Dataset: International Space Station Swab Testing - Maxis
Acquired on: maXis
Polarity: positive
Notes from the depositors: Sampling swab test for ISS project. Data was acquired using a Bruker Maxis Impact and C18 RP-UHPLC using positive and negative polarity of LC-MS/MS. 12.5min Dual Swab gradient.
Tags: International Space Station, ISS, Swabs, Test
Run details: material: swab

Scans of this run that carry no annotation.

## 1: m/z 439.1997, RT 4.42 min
| m/z | rel. int. |
|---|---|
| 91.054 | 2 |
| 99.083 | 2 |
| 123.081 | 2 |
| 163.078 | 3 |
| 195.065 | 3 |
| 197.079 | 2 |
| 209.082 | 6 |
| 231.059 | 2 |
| 233.080 | 15 |
| 235.059 | 2 |
| 237.108 | 2 |
| 239.095 | 2 |
| 239.129 | 6 |
| 243.094 | 3 |
| 245.063 | 2 |
| 245.143 | 2 |
| 265.108 | 2 |
| 419.250 | 2 |
| 436.246 | 11 |
| 437.219 | 15 |
| 437.256 | 15 |
| 439.199 | 100 |

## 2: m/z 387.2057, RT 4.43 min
| m/z | rel. int. |
|---|---|
| 79.057 | 31 |
| 83.088 | 100 |
| 91.057 | 38 |
| 105.035 | 29 |
| 111.083 | 52 |
| 121.102 | 36 |
| 123.082 | 48 |
| 125.061 | 62 |
| 125.099 | 66 |
| 133.104 | 31 |
| 137.063 | 26 |
| 139.077 | 66 |
| 143.074 | 49 |
| 147.119 | 25 |
| 153.093 | 35 |
| 157.091 | 41 |
| 163.111 | 26 |
| 167.110 | 28 |
| 171.106 | 30 |
| 213.116 | 56 |
| 229.071 | 28 |
| 385.224 | 48 |

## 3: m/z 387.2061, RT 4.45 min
| m/z | rel. int. |
|---|---|
| 83.088 | 100 |
| 93.070 | 23 |
| 97.104 | 46 |
| 105.034 | 24 |
| 107.087 | 38 |
| 109.067 | 23 |
| 109.103 | 31 |
| 111.084 | 43 |
| 121.103 | 23 |
| 125.062 | 41 |
| 125.098 | 67 |
| 135.083 | 31 |
| 139.079 | 33 |
| 149.096 | 23 |
| 151.112 | 24 |
| 157.089 | 47 |
| 163.115 | 22 |
| 171.103 | 40 |
| 189.117 | 23 |
| 213.115 | 37 |
| 227.129 | 37 |
| 291.119 | 25 |

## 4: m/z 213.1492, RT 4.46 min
| m/z | rel. int. |
|---|---|
| 77.041 | 6 |
| 91.057 | 3 |
| 93.072 | 2 |
| 95.052 | 5 |
| 105.035 | 100 |
| 105.072 | 5 |
| 106.038 | 11 |
| 119.086 | 2 |
| 133.104 | 3 |
| 135.118 | 4 |
| 149.061 | 39 |
| 150.065 | 6 |

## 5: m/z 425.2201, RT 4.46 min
| m/z | rel. int. |
|---|---|
| 97.065 | 7 |
| 123.043 | 10 |
| 125.061 | 12 |
| 125.099 | 12 |
| 153.091 | 7 |
| 165.093 | 6 |
| 167.070 | 8 |
| 171.107 | 6 |
| 189.114 | 9 |
| 199.097 | 10 |
| 209.081 | 37 |
| 211.097 | 6 |
| 217.145 | 7 |
| 225.113 | 6 |
| 227.130 | 14 |
| 245.140 | 11 |
| 265.107 | 8 |
| 273.106 | 9 |
| 291.116 | 9 |
| 422.229 | 6 |
| 423.205 | 78 |
| 425.219 | 100 |

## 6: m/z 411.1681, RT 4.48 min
| m/z | rel. int. |
|---|---|
| 95.051 | 16 |
| 107.087 | 25 |
| 121.066 | 11 |
| 123.046 | 10 |
| 123.082 | 11 |
| 125.098 | 18 |
| 131.088 | 35 |
| 149.098 | 46 |
| 197.079 | 11 |
| 203.130 | 19 |
| 211.096 | 13 |
| 217.147 | 11 |
| 227.130 | 10 |
| 231.102 | 18 |
| 239.129 | 12 |
| 291.121 | 59 |
| 292.128 | 11 |
| 351.147 | 100 |
| 352.150 | 14 |
| 409.226 | 30 |
| 409.260 | 18 |
| 411.167 | 53 |

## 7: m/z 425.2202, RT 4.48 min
| m/z | rel. int. |
|---|---|
| 105.037 | 2 |
| 107.087 | 2 |
| 123.043 | 3 |
| 123.083 | 1 |
| 125.099 | 2 |
| 149.097 | 3 |
| 151.078 | 2 |
| 153.093 | 1 |
| 183.072 | 1 |
| 209.081 | 9 |
| 209.117 | 1 |
| 210.081 | 1 |
| 217.106 | 1 |
| 225.115 | 3 |
| 227.130 | 2 |
| 231.061 | 1 |
| 249.115 | 1 |
| 263.085 | 2 |
| 351.221 | 2 |
| 422.226 | 1 |
| 423.207 | 20 |
| 425.219 | 100 |

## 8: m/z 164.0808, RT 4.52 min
| m/z | rel. int. |
|---|---|
| 77.041 | 21 |
| 81.035 | 2 |
| 95.051 | 11 |
| 105.036 | 100 |
| 106.039 | 8 |

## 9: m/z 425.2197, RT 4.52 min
| m/z | rel. int. |
|---|---|
| 105.035 | 8 |
| 107.088 | 10 |
| 123.040 | 11 |
| 135.085 | 9 |
| 149.098 | 13 |
| 153.095 | 8 |
| 160.992 | 11 |
| 163.111 | 8 |
| 165.093 | 9 |
| 197.015 | 12 |
| 209.080 | 15 |
| 227.068 | 11 |
| 245.073 | 15 |
| 249.070 | 7 |
| 261.115 | 14 |
| 351.219 | 13 |
| 422.151 | 7 |
| 422.227 | 9 |
| 422.266 | 9 |
| 423.204 | 60 |
| 423.238 | 40 |
| 425.219 | 100 |

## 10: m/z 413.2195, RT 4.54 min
| m/z | rel. int. |
|---|---|
| 99.046 | 9 |
| 105.035 | 19 |
| 107.087 | 14 |
| 125.098 | 4 |
| 131.089 | 11 |
| 133.104 | 4 |
| 145.054 | 5 |
| 149.062 | 100 |
| 149.098 | 24 |
| 153.095 | 4 |
| 163.115 | 4 |
| 171.079 | 4 |
| 171.105 | 6 |
| 193.086 | 5 |
| 209.123 | 5 |
| 231.101 | 6 |
| 291.122 | 18 |
| 351.145 | 32 |
| 352.147 | 6 |
| 411.167 | 18 |
| 411.203 | 23 |
| 413.219 | 50 |

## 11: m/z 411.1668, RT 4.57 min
| m/z | rel. int. |
|---|---|
| 79.058 | 15 |
| 91.057 | 11 |
| 107.089 | 27 |
| 109.066 | 13 |
| 121.104 | 12 |
| 123.082 | 21 |
| 125.062 | 12 |
| 125.098 | 20 |
| 133.103 | 10 |
| 141.092 | 11 |
| 147.120 | 15 |
| 149.098 | 100 |
| 153.092 | 14 |
| 167.110 | 21 |
| 197.018 | 11 |
| 223.096 | 12 |
| 291.124 | 52 |
| 351.144 | 63 |
| 352.148 | 12 |
| 409.222 | 96 |
| 409.256 | 45 |
| 411.171 | 52 |

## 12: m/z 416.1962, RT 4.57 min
| m/z | rel. int. |
|---|---|
| 95.087 | 9 |
| 97.065 | 11 |
| 101.024 | 9 |
| 105.036 | 22 |
| 119.087 | 8 |
| 121.103 | 12 |
| 125.098 | 15 |
| 137.099 | 12 |
| 149.061 | 100 |
| 149.097 | 10 |
| 150.065 | 15 |
| 163.078 | 13 |
| 163.113 | 9 |
| 175.072 | 9 |
| 193.088 | 9 |
| 197.013 | 13 |
| 213.114 | 8 |
| 215.027 | 18 |
| 245.143 | 8 |
| 261.116 | 10 |
| 295.088 | 14 |
| 414.223 | 9 |

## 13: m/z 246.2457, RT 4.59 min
| m/z | rel. int. |
|---|---|
| 70.069 | 7 |
| 77.041 | 5 |
| 88.078 | 10 |
| 102.094 | 5 |
| 105.036 | 32 |
| 106.088 | 10 |
| 107.088 | 5 |
| 124.091 | 4 |
| 133.018 | 6 |
| 160.992 | 19 |
| 173.048 | 3 |
| 179.005 | 16 |
| 184.008 | 5 |
| 189.043 | 3 |
| 191.062 | 6 |
| 197.015 | 7 |
| 202.015 | 3 |
| 202.220 | 5 |
| 215.027 | 17 |
| 228.236 | 12 |
| 244.210 | 19 |
| 246.246 | 100 |

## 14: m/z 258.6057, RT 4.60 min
| m/z | rel. int. |
|---|---|
| 105.035 | 100 |
| 106.039 | 10 |
| 112.993 | 5 |
| 115.008 | 5 |
| 147.986 | 4 |
| 151.031 | 4 |
| 160.993 | 57 |
| 161.997 | 6 |
| 163.077 | 29 |
| 164.080 | 6 |
| 165.996 | 6 |
| 173.052 | 3 |
| 175.009 | 4 |
| 179.004 | 63 |
| 180.007 | 5 |
| 184.007 | 5 |
| 191.062 | 4 |
| 197.014 | 63 |
| 198.018 | 6 |
| 211.030 | 4 |
| 215.025 | 58 |
| 216.028 | 5 |

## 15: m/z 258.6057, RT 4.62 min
| m/z | rel. int. |
|---|---|
| 77.041 | 4 |
| 105.035 | 100 |
| 106.039 | 11 |
| 112.993 | 4 |
| 133.020 | 4 |
| 147.984 | 5 |
| 160.993 | 52 |
| 161.997 | 4 |
| 163.077 | 26 |
| 164.080 | 6 |
| 165.996 | 5 |
| 173.050 | 3 |
| 175.008 | 4 |
| 179.003 | 63 |
| 180.006 | 5 |
| 184.008 | 5 |
| 191.062 | 5 |
| 193.019 | 5 |
| 197.014 | 59 |
| 198.017 | 5 |
| 215.025 | 56 |
| 216.028 | 5 |

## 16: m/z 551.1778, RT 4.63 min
| m/z | rel. int. |
|---|---|
| 160.993 | 25 |
| 179.004 | 34 |
| 197.015 | 37 |
| 198.017 | 5 |
| 215.024 | 36 |
| 219.035 | 6 |
| 255.060 | 5 |
| 261.114 | 11 |
| 277.078 | 30 |
| 295.089 | 97 |
| 296.090 | 14 |
| 311.149 | 4 |
| 311.184 | 4 |
| 313.055 | 41 |
| 313.099 | 89 |
| 314.105 | 12 |
| 315.053 | 12 |
| 331.065 | 100 |
| 332.069 | 14 |
| 333.063 | 33 |
| 515.198 | 7 |
| 549.306 | 12 |

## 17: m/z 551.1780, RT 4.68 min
| m/z | rel. int. |
|---|---|
| 160.993 | 25 |
| 179.004 | 32 |
| 197.014 | 38 |
| 215.025 | 45 |
| 237.045 | 6 |
| 255.058 | 9 |
| 277.078 | 38 |
| 278.080 | 4 |
| 295.088 | 100 |
| 296.093 | 14 |
| 313.055 | 32 |
| 313.099 | 86 |
| 314.059 | 5 |
| 314.101 | 11 |
| 315.052 | 10 |
| 331.065 | 93 |
| 332.070 | 17 |
| 333.063 | 30 |
| 399.116 | 10 |
| 417.125 | 5 |
| 515.199 | 10 |
| 549.308 | 5 |

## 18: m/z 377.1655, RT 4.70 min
| m/z | rel. int. |
|---|---|
| 105.035 | 43 |
| 145.071 | 8 |
| 160.994 | 58 |
| 161.995 | 7 |
| 173.050 | 14 |
| 179.004 | 61 |
| 191.061 | 16 |
| 197.014 | 77 |
| 197.085 | 25 |
| 206.091 | 10 |
| 209.072 | 9 |
| 215.025 | 80 |
| 216.029 | 8 |
| 255.057 | 7 |
| 258.104 | 100 |
| 259.107 | 8 |
| 277.077 | 35 |
| 295.089 | 72 |
| 296.092 | 12 |
| 313.099 | 34 |
| 314.102 | 6 |
| 375.183 | 6 |

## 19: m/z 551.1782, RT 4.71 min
| m/z | rel. int. |
|---|---|
| 160.993 | 19 |
| 179.004 | 34 |
| 197.014 | 42 |
| 215.025 | 42 |
| 255.056 | 7 |
| 261.113 | 11 |
| 277.078 | 36 |
| 278.083 | 6 |
| 295.089 | 100 |
| 296.091 | 13 |
| 313.054 | 35 |
| 313.100 | 86 |
| 314.059 | 7 |
| 314.102 | 12 |
| 315.053 | 12 |
| 331.065 | 88 |
| 332.069 | 16 |
| 333.062 | 29 |
| 399.115 | 11 |
| 417.128 | 6 |
| 515.200 | 9 |
| 549.306 | 10 |

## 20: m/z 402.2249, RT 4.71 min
| m/z | rel. int. |
|---|---|
| 79.057 | 7 |
| 81.072 | 7 |
| 83.088 | 24 |
| 97.103 | 53 |
| 98.107 | 4 |
| 107.087 | 22 |
| 109.103 | 5 |
| 111.083 | 9 |
| 125.098 | 100 |
| 135.082 | 8 |
| 143.109 | 10 |
| 153.092 | 15 |
| 157.087 | 9 |
| 171.103 | 54 |
| 189.115 | 40 |
| 213.114 | 8 |
| 217.146 | 66 |
| 227.130 | 49 |
| 245.141 | 56 |
| 277.184 | 4 |
| 369.230 | 9 |
| 387.239 | 16 |

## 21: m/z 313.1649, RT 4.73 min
| m/z | rel. int. |
|---|---|
| 79.055 | 4 |
| 93.074 | 6 |
| 95.087 | 9 |
| 105.035 | 48 |
| 106.040 | 5 |
| 107.085 | 7 |
| 109.102 | 5 |
| 125.100 | 5 |
| 133.103 | 6 |
| 145.103 | 7 |
| 147.120 | 7 |
| 149.062 | 100 |
| 150.064 | 4 |
| 153.094 | 8 |
| 160.993 | 24 |
| 161.099 | 4 |
| 165.132 | 5 |
| 167.087 | 4 |
| 179.004 | 22 |
| 197.015 | 15 |
| 215.025 | 19 |
| 313.165 | 30 |

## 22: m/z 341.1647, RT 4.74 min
| m/z | rel. int. |
|---|---|
| 95.051 | 9 |
| 99.046 | 9 |
| 105.035 | 100 |
| 106.038 | 11 |
| 113.064 | 10 |
| 123.080 | 9 |
| 125.099 | 9 |
| 137.097 | 8 |
| 149.062 | 14 |
| 155.111 | 8 |
| 160.991 | 9 |
| 161.100 | 10 |
| 163.078 | 50 |
| 165.090 | 8 |
| 177.091 | 8 |
| 179.003 | 14 |
| 191.111 | 8 |
| 197.014 | 13 |
| 227.066 | 10 |
| 245.072 | 26 |
| 263.081 | 13 |
| 301.101 | 13 |

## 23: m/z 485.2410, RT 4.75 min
| m/z | rel. int. |
|---|---|
| 119.088 | 4 |
| 125.098 | 7 |
| 147.118 | 4 |
| 159.084 | 4 |
| 161.100 | 4 |
| 163.112 | 4 |
| 171.103 | 5 |
| 179.110 | 5 |
| 193.123 | 5 |
| 199.116 | 5 |
| 227.130 | 8 |
| 249.113 | 5 |
| 249.148 | 10 |
| 261.113 | 53 |
| 262.117 | 11 |
| 267.124 | 11 |
| 269.138 | 5 |
| 287.118 | 6 |
| 295.084 | 4 |
| 301.169 | 5 |
| 483.262 | 23 |
| 485.239 | 100 |

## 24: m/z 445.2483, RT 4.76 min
| m/z | rel. int. |
|---|---|
| 105.036 | 13 |
| 125.098 | 29 |
| 147.081 | 13 |
| 171.104 | 16 |
| 197.014 | 14 |
| 209.050 | 14 |
| 215.131 | 16 |
| 217.146 | 18 |
| 227.061 | 38 |
| 227.130 | 20 |
| 233.081 | 75 |
| 245.071 | 69 |
| 245.140 | 14 |
| 246.080 | 16 |
| 261.113 | 22 |
| 263.083 | 100 |
| 283.088 | 18 |
| 287.111 | 13 |
| 301.099 | 48 |
| 319.109 | 22 |
| 442.217 | 22 |
| 443.203 | 58 |

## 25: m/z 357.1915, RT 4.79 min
| m/z | rel. int. |
|---|---|
| 81.071 | 4 |
| 105.035 | 7 |
| 105.069 | 6 |
| 107.087 | 6 |
| 109.102 | 6 |
| 119.087 | 4 |
| 123.082 | 6 |
| 125.100 | 4 |
| 129.075 | 4 |
| 131.087 | 6 |
| 149.099 | 6 |
| 151.078 | 5 |
| 163.078 | 6 |
| 165.129 | 4 |
| 169.087 | 4 |
| 215.027 | 4 |
| 217.083 | 4 |
| 235.091 | 6 |
| 258.106 | 4 |
| 277.219 | 4 |
| 351.189 | 4 |
| 357.190 | 100 |

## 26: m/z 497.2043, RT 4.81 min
| m/z | rel. int. |
|---|---|
| 117.072 | 3 |
| 157.103 | 3 |
| 175.113 | 4 |
| 257.116 | 3 |
| 261.112 | 100 |
| 262.116 | 12 |
| 317.140 | 4 |
| 377.159 | 10 |
| 378.163 | 2 |
| 437.182 | 14 |
| 438.185 | 3 |
| 497.205 | 12 |

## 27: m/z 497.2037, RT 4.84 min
| m/z | rel. int. |
|---|---|
| 95.050 | 5 |
| 117.071 | 21 |
| 118.075 | 3 |
| 131.087 | 7 |
| 133.102 | 7 |
| 157.103 | 6 |
| 175.114 | 20 |
| 176.116 | 3 |
| 197.095 | 5 |
| 235.135 | 4 |
| 257.116 | 6 |
| 259.096 | 28 |
| 260.097 | 4 |
| 261.112 | 100 |
| 262.114 | 10 |
| 317.137 | 23 |
| 318.143 | 5 |
| 377.160 | 37 |
| 378.164 | 9 |
| 437.181 | 54 |
| 438.184 | 13 |
| 497.204 | 46 |

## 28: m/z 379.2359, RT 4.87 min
| m/z | rel. int. |
|---|---|
| 101.060 | 11 |
| 111.045 | 31 |
| 119.087 | 7 |
| 127.076 | 12 |
| 147.083 | 8 |
| 149.025 | 25 |
| 149.100 | 12 |
| 155.072 | 100 |
| 156.077 | 9 |
| 157.091 | 9 |
| 163.134 | 9 |
| 173.081 | 55 |
| 193.051 | 13 |
| 197.010 | 10 |
| 215.024 | 13 |
| 217.107 | 31 |
| 218.111 | 8 |
| 245.074 | 10 |
| 263.081 | 9 |
| 319.157 | 26 |
| 363.182 | 13 |
| 377.198 | 19 |

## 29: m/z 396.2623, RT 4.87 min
| m/z | rel. int. |
|---|---|
| 83.088 | 20 |
| 89.060 | 10 |
| 97.104 | 33 |
| 107.088 | 19 |
| 121.101 | 11 |
| 125.098 | 80 |
| 126.102 | 11 |
| 135.081 | 20 |
| 139.075 | 12 |
| 153.092 | 20 |
| 155.071 | 72 |
| 157.089 | 11 |
| 171.104 | 51 |
| 173.081 | 33 |
| 175.042 | 11 |
| 189.112 | 25 |
| 217.110 | 22 |
| 227.129 | 100 |
| 228.133 | 15 |
| 245.140 | 15 |
| 261.135 | 14 |
| 394.236 | 11 |

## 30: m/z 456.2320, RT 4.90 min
| m/z | rel. int. |
|---|---|
| 97.103 | 12 |
| 107.086 | 5 |
| 125.098 | 24 |
| 135.081 | 6 |
| 171.104 | 23 |
| 189.113 | 20 |
| 209.120 | 5 |
| 211.096 | 100 |
| 212.098 | 10 |
| 215.129 | 6 |
| 227.130 | 5 |
| 229.092 | 5 |
| 245.141 | 35 |
| 246.142 | 7 |
| 261.111 | 11 |
| 267.122 | 100 |
| 268.124 | 12 |
| 285.127 | 5 |
| 383.174 | 5 |
| 453.247 | 10 |
| 454.273 | 5 |
| 456.232 | 87 |

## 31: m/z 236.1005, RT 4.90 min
| m/z | rel. int. |
|---|---|
| 77.040 | 4 |
| 93.071 | 2 |
| 95.087 | 3 |
| 105.035 | 100 |
| 112.994 | 3 |
| 131.004 | 4 |
| 149.013 | 2 |
| 153.023 | 6 |
| 163.077 | 20 |
| 165.024 | 3 |
| 171.034 | 5 |
| 189.044 | 8 |
| 191.040 | 3 |
| 199.066 | 3 |
| 201.045 | 2 |
| 207.056 | 4 |
| 209.050 | 12 |
| 227.062 | 10 |

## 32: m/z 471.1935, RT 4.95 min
| m/z | rel. int. |
|---|---|
| 121.101 | 6 |
| 125.097 | 14 |
| 209.050 | 17 |
| 227.061 | 68 |
| 227.128 | 15 |
| 233.079 | 27 |
| 241.075 | 7 |
| 245.072 | 91 |
| 245.140 | 9 |
| 246.072 | 9 |
| 259.090 | 15 |
| 261.111 | 63 |
| 262.116 | 14 |
| 263.081 | 100 |
| 264.087 | 8 |
| 283.088 | 29 |
| 301.098 | 90 |
| 302.101 | 14 |
| 319.110 | 30 |
| 415.169 | 5 |
| 469.242 | 7 |
| 471.193 | 86 |

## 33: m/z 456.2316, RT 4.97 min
| m/z | rel. int. |
|---|---|
| 97.103 | 8 |
| 107.087 | 4 |
| 109.102 | 5 |
| 125.097 | 17 |
| 135.081 | 3 |
| 153.094 | 4 |
| 161.099 | 4 |
| 169.088 | 3 |
| 171.103 | 12 |
| 193.121 | 3 |
| 197.118 | 9 |
| 211.092 | 6 |
| 215.129 | 43 |
| 227.129 | 12 |
| 233.079 | 4 |
| 245.139 | 11 |
| 261.114 | 6 |
| 267.123 | 7 |
| 285.127 | 6 |
| 441.254 | 5 |
| 453.251 | 8 |
| 456.231 | 100 |

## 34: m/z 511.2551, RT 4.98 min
| m/z | rel. int. |
|---|---|
| 125.098 | 3 |
| 151.115 | 3 |
| 171.103 | 3 |
| 233.077 | 4 |
| 235.136 | 3 |
| 245.071 | 6 |
| 245.141 | 3 |
| 261.111 | 7 |
| 263.084 | 4 |
| 267.122 | 21 |
| 275.089 | 3 |
| 283.087 | 2 |
| 289.100 | 6 |
| 301.099 | 3 |
| 323.149 | 10 |
| 391.141 | 2 |
| 451.161 | 3 |
| 477.211 | 5 |
| 508.255 | 3 |
| 508.294 | 2 |
| 509.272 | 10 |
| 511.254 | 100 |

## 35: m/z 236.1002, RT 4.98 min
| m/z | rel. int. |
|---|---|
| 77.040 | 6 |
| 91.057 | 3 |
| 95.050 | 2 |
| 105.035 | 100 |
| 105.073 | 2 |
| 123.069 | 4 |
| 131.002 | 2 |
| 131.087 | 2 |
| 139.008 | 2 |
| 149.017 | 2 |
| 153.023 | 4 |
| 163.076 | 18 |
| 165.022 | 3 |
| 171.033 | 6 |
| 189.046 | 9 |
| 197.051 | 2 |
| 201.045 | 3 |
| 209.048 | 11 |
| 215.062 | 3 |
| 227.059 | 16 |
| 228.060 | 2 |
| 231.057 | 4 |

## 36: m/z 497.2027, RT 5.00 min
| m/z | rel. int. |
|---|---|
| 105.070 | 5 |
| 117.071 | 5 |
| 117.094 | 5 |
| 119.088 | 5 |
| 131.087 | 6 |
| 133.103 | 8 |
| 157.102 | 9 |
| 175.113 | 17 |
| 193.123 | 7 |
| 215.023 | 4 |
| 235.136 | 6 |
| 257.116 | 4 |
| 261.112 | 100 |
| 262.117 | 11 |
| 317.139 | 13 |
| 377.160 | 29 |
| 378.160 | 7 |
| 437.181 | 47 |
| 438.188 | 14 |
| 495.255 | 5 |
| 495.302 | 7 |
| 497.202 | 45 |

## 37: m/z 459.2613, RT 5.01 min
| m/z | rel. int. |
|---|---|
| 107.088 | 11 |
| 123.080 | 17 |
| 125.096 | 29 |
| 133.102 | 18 |
| 161.097 | 13 |
| 171.107 | 13 |
| 179.110 | 12 |
| 198.149 | 12 |
| 215.130 | 47 |
| 217.143 | 21 |
| 227.126 | 10 |
| 233.080 | 44 |
| 234.085 | 12 |
| 243.124 | 12 |
| 247.086 | 10 |
| 249.152 | 9 |
| 250.178 | 27 |
| 251.125 | 12 |
| 261.112 | 36 |
| 299.146 | 12 |
| 456.230 | 100 |
| 457.235 | 41 |

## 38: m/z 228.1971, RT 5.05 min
| m/z | rel. int. |
|---|---|
| 67.057 | 10 |
| 69.071 | 7 |
| 79.056 | 7 |
| 81.070 | 22 |
| 82.075 | 6 |
| 85.064 | 5 |
| 91.054 | 5 |
| 93.073 | 16 |
| 95.051 | 40 |
| 95.087 | 100 |
| 105.035 | 26 |
| 105.071 | 8 |
| 107.084 | 12 |
| 109.066 | 6 |
| 109.103 | 34 |
| 113.964 | 4 |
| 131.004 | 7 |
| 133.102 | 9 |
| 149.060 | 13 |
| 151.111 | 36 |
| 175.149 | 9 |
| 179.002 | 4 |

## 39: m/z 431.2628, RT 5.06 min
| m/z | rel. int. |
|---|---|
| 95.088 | 1 |
| 97.103 | 1 |
| 107.088 | 1 |
| 123.079 | 1 |
| 125.097 | 1 |
| 149.095 | 1 |
| 161.098 | 1 |
| 165.093 | 1 |
| 171.105 | 1 |
| 179.000 | 1 |
| 213.115 | 1 |
| 219.138 | 1 |
| 227.128 | 1 |
| 233.080 | 2 |
| 245.143 | 1 |
| 277.104 | 1 |
| 371.242 | 2 |
| 428.237 | 1 |
| 429.194 | 1 |
| 429.236 | 1 |
| 429.280 | 1 |
| 431.264 | 100 |

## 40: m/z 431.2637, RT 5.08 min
| m/z | rel. int. |
|---|---|
| 81.072 | 2 |
| 93.070 | 1 |
| 97.066 | 1 |
| 105.035 | 1 |
| 109.101 | 1 |
| 125.098 | 4 |
| 139.112 | 1 |
| 149.012 | 1 |
| 149.061 | 2 |
| 149.097 | 2 |
| 167.107 | 1 |
| 171.102 | 1 |
| 189.115 | 1 |
| 227.128 | 3 |
| 233.080 | 6 |
| 371.240 | 2 |
| 389.224 | 2 |
| 415.242 | 1 |
| 429.189 | 1 |
| 429.243 | 1 |
| 429.281 | 2 |
| 431.264 | 100 |

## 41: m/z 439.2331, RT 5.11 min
| m/z | rel. int. |
|---|---|
| 97.029 | 3 |
| 131.087 | 3 |
| 133.105 | 4 |
| 135.076 | 2 |
| 143.087 | 3 |
| 159.116 | 4 |
| 163.077 | 3 |
| 163.114 | 3 |
| 175.114 | 4 |
| 183.115 | 3 |
| 215.024 | 3 |
| 227.099 | 3 |
| 227.122 | 2 |
| 233.079 | 13 |
| 249.152 | 3 |
| 351.144 | 3 |
| 421.218 | 3 |
| 436.236 | 4 |
| 436.276 | 14 |
| 437.216 | 11 |
| 437.265 | 9 |
| 439.233 | 100 |

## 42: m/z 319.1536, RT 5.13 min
| m/z | rel. int. |
|---|---|
| 79.055 | 8 |
| 98.977 | 9 |
| 105.070 | 8 |
| 109.066 | 6 |
| 125.099 | 9 |
| 145.101 | 9 |
| 147.119 | 8 |
| 149.014 | 7 |
| 149.054 | 8 |
| 149.095 | 7 |
| 151.007 | 7 |
| 173.101 | 6 |
| 197.117 | 30 |
| 199.029 | 6 |
| 209.052 | 7 |
| 211.145 | 10 |
| 213.161 | 8 |
| 215.026 | 6 |
| 227.178 | 8 |
| 255.180 | 6 |
| 261.105 | 9 |
| 319.152 | 100 |

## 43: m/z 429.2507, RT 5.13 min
| m/z | rel. int. |
|---|---|
| 83.050 | 9 |
| 97.102 | 10 |
| 101.060 | 13 |
| 105.033 | 23 |
| 107.087 | 11 |
| 109.102 | 10 |
| 121.101 | 14 |
| 123.081 | 9 |
| 125.096 | 19 |
| 133.099 | 12 |
| 139.113 | 8 |
| 149.061 | 100 |
| 150.064 | 14 |
| 159.065 | 7 |
| 159.118 | 10 |
| 163.079 | 28 |
| 183.107 | 8 |
| 209.116 | 8 |
| 233.078 | 21 |
| 261.108 | 14 |
| 389.233 | 9 |
| 427.219 | 12 |

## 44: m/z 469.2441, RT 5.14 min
| m/z | rel. int. |
|---|---|
| 107.087 | 6 |
| 119.086 | 3 |
| 125.097 | 6 |
| 137.099 | 6 |
| 149.097 | 5 |
| 159.118 | 3 |
| 161.133 | 4 |
| 163.113 | 3 |
| 209.120 | 3 |
| 227.128 | 4 |
| 233.079 | 27 |
| 245.139 | 6 |
| 261.111 | 100 |
| 262.116 | 9 |
| 267.118 | 4 |
| 281.137 | 7 |
| 301.097 | 3 |
| 431.239 | 3 |
| 449.243 | 3 |
| 466.251 | 11 |
| 467.231 | 16 |
| 469.241 | 31 |

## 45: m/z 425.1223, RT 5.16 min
| m/z | rel. int. |
|---|---|
| 101.023 | 2 |
| 105.035 | 8 |
| 119.087 | 2 |
| 123.079 | 2 |
| 125.095 | 2 |
| 135.082 | 2 |
| 149.061 | 9 |
| 153.127 | 2 |
| 163.076 | 19 |
| 164.079 | 2 |
| 175.112 | 2 |
| 183.106 | 2 |
| 195.104 | 2 |
| 197.016 | 2 |
| 209.116 | 2 |
| 215.026 | 2 |
| 227.059 | 2 |
| 233.078 | 4 |
| 245.067 | 2 |
| 422.258 | 3 |
| 423.241 | 7 |
| 425.123 | 100 |

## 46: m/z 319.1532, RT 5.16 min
| m/z | rel. int. |
|---|---|
| 95.087 | 7 |
| 96.085 | 5 |
| 98.979 | 7 |
| 105.037 | 7 |
| 107.051 | 6 |
| 116.988 | 6 |
| 145.103 | 8 |
| 147.117 | 8 |
| 149.058 | 10 |
| 151.067 | 6 |
| 171.118 | 13 |
| 173.135 | 6 |
| 197.117 | 17 |
| 201.045 | 5 |
| 215.024 | 7 |
| 217.124 | 7 |
| 253.201 | 6 |
| 284.166 | 15 |
| 286.172 | 7 |
| 302.175 | 9 |
| 317.177 | 11 |
| 319.152 | 100 |

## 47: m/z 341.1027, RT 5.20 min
| m/z | rel. int. |
|---|---|
| 91.055 | 7 |
| 105.035 | 100 |
| 105.073 | 5 |
| 107.087 | 13 |
| 121.103 | 9 |
| 125.096 | 6 |
| 131.087 | 7 |
| 133.102 | 10 |
| 135.080 | 5 |
| 137.057 | 6 |
| 149.060 | 63 |
| 149.093 | 5 |
| 150.065 | 14 |
| 151.076 | 6 |
| 155.110 | 5 |
| 159.083 | 7 |
| 163.076 | 31 |
| 197.013 | 10 |
| 199.073 | 6 |
| 229.082 | 6 |
| 240.235 | 6 |
| 263.086 | 6 |

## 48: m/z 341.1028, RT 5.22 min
| m/z | rel. int. |
|---|---|
| 105.034 | 74 |
| 106.038 | 9 |
| 109.103 | 8 |
| 121.102 | 11 |
| 123.080 | 7 |
| 133.102 | 7 |
| 137.100 | 7 |
| 147.117 | 7 |
| 149.061 | 13 |
| 150.066 | 7 |
| 155.107 | 7 |
| 157.086 | 7 |
| 163.076 | 24 |
| 164.079 | 7 |
| 165.092 | 7 |
| 177.091 | 6 |
| 197.014 | 7 |
| 215.021 | 7 |
| 233.076 | 6 |
| 240.234 | 100 |
| 241.235 | 13 |
| 279.200 | 8 |

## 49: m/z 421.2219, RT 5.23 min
| m/z | rel. int. |
|---|---|
| 105.071 | 6 |
| 107.088 | 6 |
| 133.100 | 6 |
| 137.064 | 5 |
| 147.076 | 6 |
| 147.119 | 6 |
| 149.063 | 9 |
| 175.115 | 8 |
| 177.088 | 6 |
| 181.046 | 6 |
| 201.091 | 5 |
| 211.094 | 17 |
| 213.119 | 5 |
| 215.021 | 7 |
| 233.117 | 36 |
| 234.121 | 6 |
| 237.107 | 5 |
| 261.113 | 6 |
| 287.116 | 6 |
| 363.212 | 6 |
| 419.241 | 100 |
| 421.220 | 48 |

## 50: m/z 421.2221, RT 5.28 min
| m/z | rel. int. |
|---|---|
| 107.088 | 3 |
| 109.101 | 4 |
| 133.103 | 3 |
| 149.060 | 8 |
| 161.097 | 3 |
| 163.112 | 3 |
| 211.063 | 3 |
| 211.094 | 6 |
| 227.062 | 3 |
| 233.117 | 15 |
| 237.111 | 3 |
| 243.156 | 3 |
| 245.073 | 4 |
| 259.084 | 3 |
| 261.110 | 3 |
| 263.076 | 3 |
| 265.098 | 3 |
| 265.136 | 3 |
| 347.154 | 3 |
| 418.230 | 3 |
| 419.240 | 100 |
| 421.222 | 18 |

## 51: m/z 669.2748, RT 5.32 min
| m/z | rel. int. |
|---|---|
| 95.049 | 2 |
| 143.071 | 3 |
| 167.084 | 2 |
| 169.103 | 8 |
| 209.133 | 5 |
| 227.144 | 23 |
| 228.148 | 5 |
| 287.165 | 8 |
| 309.148 | 4 |
| 353.195 | 5 |
| 369.169 | 8 |
| 429.191 | 13 |
| 430.194 | 3 |
| 489.212 | 22 |
| 490.212 | 5 |
| 549.233 | 36 |
| 550.234 | 12 |
| 551.235 | 3 |
| 609.252 | 66 |
| 610.258 | 22 |
| 611.262 | 5 |
| 669.276 | 100 |

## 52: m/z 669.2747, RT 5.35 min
| m/z | rel. int. |
|---|---|
| 143.087 | 4 |
| 169.102 | 16 |
| 170.105 | 3 |
| 183.118 | 3 |
| 185.132 | 3 |
| 209.133 | 3 |
| 227.144 | 28 |
| 228.148 | 5 |
| 287.165 | 7 |
| 309.146 | 5 |
| 347.187 | 3 |
| 369.167 | 9 |
| 429.190 | 14 |
| 430.192 | 3 |
| 489.213 | 22 |
| 490.216 | 6 |
| 549.233 | 39 |
| 550.236 | 12 |
| 609.253 | 69 |
| 610.258 | 23 |
| 611.257 | 6 |
| 669.274 | 100 |

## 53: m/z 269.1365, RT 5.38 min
| m/z | rel. int. |
|---|---|
| 86.061 | 5 |
| 93.070 | 5 |
| 100.076 | 16 |
| 105.035 | 12 |
| 110.977 | 5 |
| 112.993 | 5 |
| 121.102 | 6 |
| 123.081 | 6 |
| 127.111 | 5 |
| 132.044 | 5 |
| 135.118 | 6 |
| 145.104 | 8 |
| 149.060 | 15 |
| 151.031 | 5 |
| 151.078 | 5 |
| 181.098 | 5 |
| 181.147 | 5 |
| 249.147 | 9 |
| 254.249 | 100 |
| 267.156 | 35 |

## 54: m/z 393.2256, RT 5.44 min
| m/z | rel. int. |
|---|---|
| 95.087 | 9 |
| 107.086 | 9 |
| 121.106 | 7 |
| 125.060 | 8 |
| 135.043 | 7 |
| 137.095 | 7 |
| 147.121 | 7 |
| 149.135 | 7 |
| 163.077 | 6 |
| 163.111 | 10 |
| 167.106 | 7 |
| 173.133 | 7 |
| 189.130 | 7 |
| 209.121 | 10 |
| 219.055 | 9 |
| 233.078 | 8 |
| 244.093 | 6 |
| 269.135 | 8 |
| 302.206 | 7 |
| 391.210 | 23 |
| 391.253 | 12 |
| 393.223 | 100 |

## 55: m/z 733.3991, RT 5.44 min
| m/z | rel. int. |
|---|---|
| 121.102 | 2 |
| 147.080 | 2 |
| 155.086 | 1 |
| 163.077 | 2 |
| 207.108 | 2 |
| 228.130 | 2 |
| 271.175 | 2 |
| 277.077 | 2 |
| 294.110 | 1 |
| 363.134 | 2 |
| 365.188 | 2 |
| 373.124 | 2 |
| 373.197 | 2 |
| 387.179 | 1 |
| 393.229 | 3 |
| 407.210 | 2 |
| 409.188 | 2 |
| 435.200 | 1 |
| 487.226 | 3 |
| 730.385 | 2 |
| 731.383 | 3 |
| 733.399 | 100 |

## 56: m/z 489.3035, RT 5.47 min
| m/z | rel. int. |
|---|---|
| 107.087 | 1 |
| 135.081 | 1 |
| 153.090 | 1 |
| 157.106 | 1 |
| 159.115 | 1 |
| 161.097 | 1 |
| 165.128 | 1 |
| 175.148 | 1 |
| 197.122 | 1 |
| 217.141 | 1 |
| 227.127 | 1 |
| 233.078 | 3 |
| 233.114 | 1 |
| 261.110 | 2 |
| 277.179 | 1 |
| 317.165 | 1 |
| 339.179 | 1 |
| 429.283 | 3 |
| 487.227 | 1 |
| 487.274 | 3 |
| 487.321 | 3 |
| 489.304 | 100 |

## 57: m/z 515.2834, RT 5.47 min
| m/z | rel. int. |
|---|---|
| 95.087 | 3 |
| 97.064 | 3 |
| 97.101 | 3 |
| 111.080 | 4 |
| 125.096 | 4 |
| 149.060 | 3 |
| 153.094 | 4 |
| 155.104 | 4 |
| 167.073 | 3 |
| 171.102 | 3 |
| 193.123 | 3 |
| 227.130 | 4 |
| 233.078 | 4 |
| 245.140 | 3 |
| 261.111 | 5 |
| 267.157 | 11 |
| 269.136 | 100 |
| 270.140 | 18 |
| 277.179 | 4 |
| 307.191 | 6 |
| 319.191 | 3 |
| 513.265 | 6 |

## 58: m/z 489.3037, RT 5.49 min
| m/z | rel. int. |
|---|---|
| 107.086 | 2 |
| 121.101 | 2 |
| 123.083 | 2 |
| 145.100 | 2 |
| 161.098 | 2 |
| 163.074 | 2 |
| 181.086 | 2 |
| 213.167 | 2 |
| 233.081 | 3 |
| 249.108 | 2 |
| 261.108 | 6 |
| 273.106 | 2 |
| 277.144 | 2 |
| 277.177 | 5 |
| 279.155 | 2 |
| 299.198 | 2 |
| 317.173 | 7 |
| 429.283 | 3 |
| 430.297 | 2 |
| 487.250 | 7 |
| 487.320 | 7 |
| 489.303 | 100 |

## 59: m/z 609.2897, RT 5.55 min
| m/z | rel. int. |
|---|---|
| 125.096 | 3 |
| 197.081 | 2 |
| 209.077 | 11 |
| 211.098 | 3 |
| 213.112 | 2 |
| 227.131 | 3 |
| 301.098 | 2 |
| 337.237 | 2 |
| 365.134 | 2 |
| 369.193 | 2 |
| 389.225 | 2 |
| 421.189 | 9 |
| 423.201 | 11 |
| 424.198 | 4 |
| 425.204 | 2 |
| 431.321 | 2 |
| 435.196 | 7 |
| 436.200 | 2 |
| 606.316 | 2 |
| 606.355 | 2 |
| 607.313 | 6 |
| 609.289 | 100 |

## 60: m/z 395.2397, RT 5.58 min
| m/z | rel. int. |
|---|---|
| 81.072 | 9 |
| 107.088 | 7 |
| 125.058 | 10 |
| 125.098 | 6 |
| 133.099 | 9 |
| 145.102 | 12 |
| 147.116 | 6 |
| 149.094 | 10 |
| 161.132 | 7 |
| 165.090 | 8 |
| 173.093 | 10 |
| 173.136 | 6 |
| 209.079 | 11 |
| 227.062 | 13 |
| 245.071 | 13 |
| 259.168 | 16 |
| 263.081 | 15 |
| 335.194 | 6 |
| 353.198 | 7 |
| 376.257 | 8 |
| 393.225 | 28 |
| 395.238 | 100 |
